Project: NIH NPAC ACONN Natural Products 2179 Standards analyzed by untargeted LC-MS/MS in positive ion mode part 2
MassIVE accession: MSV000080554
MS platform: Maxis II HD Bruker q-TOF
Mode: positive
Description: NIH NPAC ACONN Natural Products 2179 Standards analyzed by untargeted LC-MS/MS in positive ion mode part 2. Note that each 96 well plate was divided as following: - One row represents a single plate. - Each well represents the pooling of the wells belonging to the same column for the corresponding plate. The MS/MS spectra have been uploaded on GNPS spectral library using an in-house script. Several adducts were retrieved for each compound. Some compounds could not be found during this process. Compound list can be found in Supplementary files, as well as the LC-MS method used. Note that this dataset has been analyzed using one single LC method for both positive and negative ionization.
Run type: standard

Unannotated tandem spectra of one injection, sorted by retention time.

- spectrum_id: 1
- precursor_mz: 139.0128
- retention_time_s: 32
mass/charge	rel_int
76.963	5
78.996	37
79.020	8
88.991	7
97.007	100
99.002	8
104.960	6
108.990	5
118.015	4
122.968	12

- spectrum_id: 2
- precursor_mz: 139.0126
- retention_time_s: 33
mass/charge	rel_int
78.995	31
79.021	11
88.001	6
97.007	100
101.992	6
109.009	5
118.015	5
120.990	5
122.968	11
123.977	7

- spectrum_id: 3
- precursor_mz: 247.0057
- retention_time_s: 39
mass/charge	rel_int
125.000	12
140.996	10
143.012	48
143.984	31
159.007	100
168.918	16
168.994	27
171.905	24
186.929	30
187.003	69

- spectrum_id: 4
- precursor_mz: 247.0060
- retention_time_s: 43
mass/charge	rel_int
90.903	17
125.002	18
143.011	48
143.983	16
153.892	18
159.007	100
168.992	26
171.905	28
186.928	47
187.001	49

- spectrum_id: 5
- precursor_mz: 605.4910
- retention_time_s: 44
mass/charge	rel_int
152.947	37
155.933	14
168.962	10
170.958	100
171.962	12
188.966	21
247.929	12
545.494	82
545.988	14
575.487	14

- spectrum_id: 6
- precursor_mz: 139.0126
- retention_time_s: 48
mass/charge	rel_int
78.996	33
87.997	4
88.993	13
97.008	100
97.994	6
100.995	5
104.956	8
115.017	5
122.969	9
123.977	5

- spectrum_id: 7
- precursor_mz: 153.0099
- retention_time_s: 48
mass/charge	rel_int
78.996	41
97.007	100
101.013	26
108.989	17
110.019	30
118.019	17
123.007	31
140.980	40
141.017	25
141.988	14

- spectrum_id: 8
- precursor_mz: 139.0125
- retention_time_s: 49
mass/charge	rel_int
78.995	21
88.992	15
90.981	10
92.989	8
97.007	100
97.997	16
98.999	9
118.015	11
122.968	11
125.956	12

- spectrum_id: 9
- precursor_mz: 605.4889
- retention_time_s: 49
mass/charge	rel_int
137.923	10
152.946	37
155.934	12
170.958	90
188.967	16
321.935	13
536.479	10
545.489	100
545.986	11
575.494	17

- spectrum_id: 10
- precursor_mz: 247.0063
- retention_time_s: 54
mass/charge	rel_int
125.002	20
140.995	15
143.013	42
143.983	21
153.893	23
159.008	100
168.992	40
171.905	31
186.927	38
187.003	59

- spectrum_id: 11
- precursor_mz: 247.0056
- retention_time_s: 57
mass/charge	rel_int
125.001	28
143.012	45
143.984	20
153.893	14
159.006	100
168.919	26
168.992	26
171.907	38
186.926	50
187.004	54

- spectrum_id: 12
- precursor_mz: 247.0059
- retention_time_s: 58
mass/charge	rel_int
90.904	38
140.994	32
143.011	49
143.983	30
159.006	100
168.918	19
168.991	57
171.906	45
186.927	55
187.003	52

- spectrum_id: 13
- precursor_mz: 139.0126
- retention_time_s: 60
mass/charge	rel_int
78.997	44
79.021	14
88.991	21
95.008	9
97.008	100
100.993	11
101.980	6
101.997	7
108.995	7
122.968	18

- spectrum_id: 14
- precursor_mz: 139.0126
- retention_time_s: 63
mass/charge	rel_int
78.995	41
79.021	7
97.008	100
97.994	7
100.995	14
104.959	9
105.967	12
108.989	6
123.976	11
129.023	7

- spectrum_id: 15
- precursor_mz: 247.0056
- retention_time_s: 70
mass/charge	rel_int
125.001	41
140.997	31
143.011	40
143.984	38
153.893	16
159.007	100
168.992	42
171.904	41
186.928	52
187.002	70

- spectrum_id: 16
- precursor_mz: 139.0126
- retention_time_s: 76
mass/charge	rel_int
78.996	26
79.021	11
96.006	4
97.008	100
100.017	5
104.961	7
108.993	7
120.988	8
122.968	14
131.006	4

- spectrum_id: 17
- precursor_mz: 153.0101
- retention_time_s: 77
mass/charge	rel_int
78.996	42
97.007	100
101.013	17
104.994	21
109.012	19
110.019	20
123.007	21
140.981	15
141.016	41
141.985	14

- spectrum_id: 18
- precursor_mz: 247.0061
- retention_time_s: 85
mass/charge	rel_int
90.903	25
125.002	39
143.011	56
143.984	41
153.894	45
159.007	100
168.991	54
171.904	41
186.927	70
187.002	84

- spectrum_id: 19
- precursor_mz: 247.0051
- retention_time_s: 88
mass/charge	rel_int
125.001	27
140.996	24
143.011	44
143.983	44
153.896	18
159.007	100
168.990	20
171.904	34
186.928	27
187.001	55

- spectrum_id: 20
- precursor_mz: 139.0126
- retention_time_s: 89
mass/charge	rel_int
78.995	43
79.024	7
88.993	8
97.007	100
104.957	8
108.991	10
109.010	18
118.019	13
118.993	8
122.970	11

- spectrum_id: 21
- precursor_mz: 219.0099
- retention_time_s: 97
mass/charge	rel_int
97.009	6
99.004	9
104.032	4
119.934	5
140.999	12
143.931	11
143.983	18
158.955	5
159.006	100
219.012	6

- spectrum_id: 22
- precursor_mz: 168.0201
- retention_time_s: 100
mass/charge	rel_int
88.009	28
100.002	100
101.003	37
101.998	100
108.018	73
109.006	42
110.007	21
111.000	29
120.978	19
138.018	44

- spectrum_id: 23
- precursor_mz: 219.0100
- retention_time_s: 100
mass/charge	rel_int
99.002	15
127.967	8
140.998	13
141.988	8
143.010	6
143.983	15
153.926	8
158.954	13
159.007	100
219.011	21

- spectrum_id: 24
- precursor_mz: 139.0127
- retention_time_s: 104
mass/charge	rel_int
78.996	45
79.021	9
87.999	10
88.994	14
97.007	100
99.001	9
104.959	9
109.012	20
118.014	9
122.968	16

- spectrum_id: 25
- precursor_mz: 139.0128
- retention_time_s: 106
mass/charge	rel_int
78.995	25
79.020	24
88.992	8
95.009	17
97.007	100
108.989	5
117.013	9
118.017	10
122.968	14
125.958	6

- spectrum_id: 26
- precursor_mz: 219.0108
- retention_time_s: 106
mass/charge	rel_int
79.018	7
97.009	10
117.847	8
140.997	11
143.981	20
144.983	9
152.968	8
158.953	12
159.006	100
219.011	22

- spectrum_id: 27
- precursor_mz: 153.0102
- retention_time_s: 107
mass/charge	rel_int
78.997	43
97.008	100
101.014	34
104.995	23
109.011	26
110.019	38
118.018	26
123.011	24
140.979	40
141.016	45

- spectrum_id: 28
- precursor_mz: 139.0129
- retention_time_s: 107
mass/charge	rel_int
78.998	31
79.021	7
87.998	9
88.994	20
97.007	100
104.959	11
109.009	8
118.015	11
122.969	11
123.976	6

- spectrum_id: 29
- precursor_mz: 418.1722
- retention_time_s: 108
mass/charge	rel_int
91.052	10
124.073	17
136.075	17
138.054	16
148.076	28
176.073	17
210.111	10
238.107	33
256.118	30
418.173	100

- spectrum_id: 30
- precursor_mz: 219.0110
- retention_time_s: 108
mass/charge	rel_int
122.984	9
140.996	19
142.975	9
143.985	50
157.010	20
158.953	20
159.007	100
160.005	12
200.998	8
219.008	30
